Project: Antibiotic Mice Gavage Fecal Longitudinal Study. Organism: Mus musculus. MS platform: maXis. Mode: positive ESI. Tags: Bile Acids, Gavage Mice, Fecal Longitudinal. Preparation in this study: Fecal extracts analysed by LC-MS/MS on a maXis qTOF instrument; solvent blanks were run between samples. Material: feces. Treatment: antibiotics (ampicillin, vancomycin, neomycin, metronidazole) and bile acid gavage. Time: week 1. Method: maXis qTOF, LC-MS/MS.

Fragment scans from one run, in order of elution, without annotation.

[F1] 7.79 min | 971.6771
199.0226, 100
293.1396, 6
296.9351, 6
365.1873, 6
377.2352, 13
377.2652, 63
378.2485, 6
407.1981, 5
548.1988, 6
559.3112, 6
617.3984, 70
618.3054, 6
618.4027, 21

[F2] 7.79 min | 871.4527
104.0937, 3
162.9078, 13
177.0505, 4
184.0518, 5
242.1235, 3
279.1469, 3
328.1985, 3
377.1712, 5
377.2632, 100
378.2274, 5
378.2737, 19
379.2679, 4
479.1274, 3
517.2856, 3
631.2678, 3
634.3038, 3
778.4410, 3
868.5306, 3

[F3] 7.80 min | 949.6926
97.1060, 6
175.1484, 8
203.1804, 8
217.2072, 10
243.2167, 10
259.1946, 6
263.2369, 17
264.8543, 7
337.2711, 11
338.2688, 7
341.3002, 7
355.2826, 8
377.2698, 10
383.3681, 100
384.3690, 26
401.3790, 9
513.3129, 7
599.1012, 8

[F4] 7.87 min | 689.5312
331.2259, 6
332.0826, 2
332.2279, 4
333.2341, 3
335.1916, 2
335.2541, 24
336.2573, 5
337.2655, 2
377.2663, 100
378.2714, 24
379.2660, 3

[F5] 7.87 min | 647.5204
81.0662, 2
136.0769, 5
149.1354, 2
177.0535, 2
232.1938, 2
321.2299, 2
331.1673, 2
331.2220, 6
332.2250, 5
335.1749, 3
335.2542, 100
336.2579, 22
337.2586, 3
471.3839, 12
472.3801, 2
473.3977, 3
645.3931, 2

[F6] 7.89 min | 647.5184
82.9238, 3
95.0883, 3
147.1038, 2
221.0879, 2
221.9207, 3
231.0712, 3
305.1591, 2
317.1982, 3
319.1122, 3
331.2233, 6
332.2271, 8
333.2225, 5
335.2541, 100
336.2568, 24
337.2797, 4
377.1281, 2
471.3792, 17
472.3836, 5

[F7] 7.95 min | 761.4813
116.0784, 3
183.1532, 3
184.0726, 8
184.8934, 4
187.0347, 3
404.2910, 3
458.2372, 5
509.3333, 3
517.3684, 3
618.4093, 3
646.3279, 3
664.4317, 4
665.4279, 4
717.4578, 4
718.4511, 3
743.4827, 3
744.4788, 4
761.4819, 100

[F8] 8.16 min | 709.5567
85.0885, 4
149.1344, 3
178.0636, 3
178.9099, 4
184.0691, 3
261.1491, 3
314.1876, 3
353.2654, 100
354.2695, 10
355.2723, 3
377.2687, 13
379.2804, 62
380.2785, 15
662.5131, 3

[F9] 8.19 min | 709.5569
353.2667, 100
354.2693, 21
355.2733, 3
379.2134, 2
379.2809, 73
380.2834, 19
381.2913, 2

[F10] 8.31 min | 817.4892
86.0948, 5
104.1068, 5
137.1340, 6
184.0672, 11
247.2407, 6
377.2737, 9
379.2817, 100
380.2810, 14
389.1692, 10
390.1852, 7
415.1905, 20
434.2089, 5
445.2027, 13
446.2069, 5
447.1959, 6
456.3097, 6
463.3302, 8
815.4465, 7

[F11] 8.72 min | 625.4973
107.9974, 3
125.9836, 4
149.0657, 3
177.0540, 3
279.2312, 6
297.2321, 3
341.2074, 3
349.1204, 5
393.9725, 5
414.9692, 5
415.9704, 8
455.9761, 4
477.9942, 6
478.9775, 4
540.0084, 11
558.0088, 5
622.0261, 100
623.0296, 31

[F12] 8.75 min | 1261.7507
118.9706, 4
126.0561, 5
186.0665, 7
204.0870, 22
332.2300, 5
366.0692, 5
366.1359, 100
367.1378, 10
377.2563, 4
528.1968, 8

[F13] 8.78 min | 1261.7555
186.0744, 7
204.0487, 4
204.0854, 19
205.0866, 4
366.1408, 100
367.1425, 17
368.1454, 2
457.3000, 2
528.1868, 3
558.3271, 2
572.5329, 4

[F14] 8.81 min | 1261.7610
144.0667, 3
186.0757, 7
204.0868, 14
205.0847, 2
366.1394, 100
367.1456, 18
368.1399, 6

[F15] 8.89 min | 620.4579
125.9914, 13
160.1218, 10
195.1371, 11
197.1332, 10
247.9296, 11
291.9354, 11
331.9539, 29
351.9631, 20
353.9514, 18
393.9706, 19
413.9769, 38
416.9707, 13
455.9856, 12
475.9956, 34
477.9963, 34
540.0049, 100
540.9728, 11
558.0193, 39

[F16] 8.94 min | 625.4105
149.1320, 5
195.0984, 4
279.2243, 4
290.0025, 6
297.1035, 4
331.9412, 3
413.9813, 3
415.9714, 3
449.3752, 6
455.9881, 4
477.9917, 11
540.0061, 12
541.0059, 7
558.0085, 3
621.9412, 4
622.0297, 100
622.5181, 3
623.0316, 24

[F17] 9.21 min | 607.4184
98.1054, 4
134.0989, 3
145.0293, 11
177.0536, 100
177.1272, 5
178.0584, 13
191.1487, 3
195.1671, 3
289.2129, 4

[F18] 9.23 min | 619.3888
95.0536, 9
125.0607, 24
125.9898, 14
163.1102, 31
177.0992, 9
181.1211, 100
182.1244, 12
191.9638, 9
221.1542, 13
261.1211, 10
393.9716, 22
413.9727, 17
457.9871, 9
475.9947, 27
477.9843, 35
478.9719, 17
540.0079, 67
558.0037, 20

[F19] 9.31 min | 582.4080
107.0877, 5
145.1006, 5
165.0907, 5
173.1279, 4
197.1341, 6
203.1427, 4
209.1303, 5
221.1544, 4
227.1191, 5
271.1127, 4
285.1200, 4
286.1287, 16
287.1320, 4
299.1385, 100
299.2010, 3
300.1427, 11
311.2046, 3
352.2310, 5

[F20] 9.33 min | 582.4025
107.0878, 5
119.0838, 8
135.1163, 6
145.1017, 10
161.1297, 5
165.0930, 4
167.1072, 5
175.1460, 10
177.1270, 4
183.1160, 7
185.1314, 6
203.1431, 5
217.1990, 5
223.1486, 5
251.1811, 5
286.1302, 18
299.1367, 100
300.1420, 9

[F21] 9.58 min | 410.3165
95.0843, 5
107.0864, 5
109.1002, 5
121.0997, 5
122.0745, 5
135.0811, 7
150.0650, 12
151.0776, 100
152.0810, 5
163.0743, 9
165.0947, 5
187.1118, 7
189.0917, 13
190.0939, 10
191.1060, 25
203.1075, 10
217.1206, 5
218.1285, 5

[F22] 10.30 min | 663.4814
93.0690, 6
95.0818, 6
143.0648, 5
145.0285, 30
162.9130, 5
165.1338, 7
177.0535, 100
178.0602, 14
189.1352, 5
195.0721, 5
269.1772, 6
443.2074, 5
451.0858, 5
551.3395, 5

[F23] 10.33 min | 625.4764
125.9962, 6
144.0028, 5
227.9763, 5
235.1225, 4
274.9533, 5
283.9521, 4
316.3146, 5
391.9768, 4
393.9803, 6
455.9786, 5
476.0002, 5
477.9974, 9
539.9698, 7
540.0045, 14
541.0057, 4
558.0132, 4
622.0263, 100
623.0272, 16

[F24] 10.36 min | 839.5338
124.0884, 5
145.0282, 8
177.0539, 100
178.0605, 11
251.0877, 11
455.2388, 5
462.2685, 6
505.2449, 5
645.4600, 6

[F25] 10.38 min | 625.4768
96.9237, 5
172.0116, 4
187.9030, 6
247.9277, 6
289.9426, 6
351.9736, 6
374.9560, 5
377.2705, 6
393.9724, 12
394.9733, 10
413.9771, 6
457.9650, 5
540.0119, 12
558.0247, 11
565.4131, 5
622.0258, 100
623.0286, 32
623.4647, 6

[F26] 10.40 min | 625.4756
246.0120, 6
289.9383, 4
332.2314, 7
345.1981, 5
455.9801, 6
457.7921, 5
475.9961, 5
477.9837, 7
478.9619, 5
540.0044, 13
621.9451, 7
622.0298, 100
622.9821, 6
623.0256, 38
623.4568, 8

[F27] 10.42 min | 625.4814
125.9806, 6
135.0428, 6
177.1196, 6
213.1676, 6
225.9599, 6
231.1051, 6
278.1196, 7
330.2169, 8
391.2463, 6
393.9836, 8
395.9582, 7
477.9826, 9
539.9969, 24
541.0090, 14
558.0143, 11
622.0330, 100
623.0422, 49
625.4736, 10

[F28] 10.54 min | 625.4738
248.9813, 4
270.9879, 6
290.9188, 5
293.2415, 4
299.3077, 5
333.2094, 5
396.9580, 5
399.3311, 5
473.9884, 4
476.0099, 5
477.0061, 6
478.0049, 5
540.0145, 12
622.0252, 100
623.0246, 41
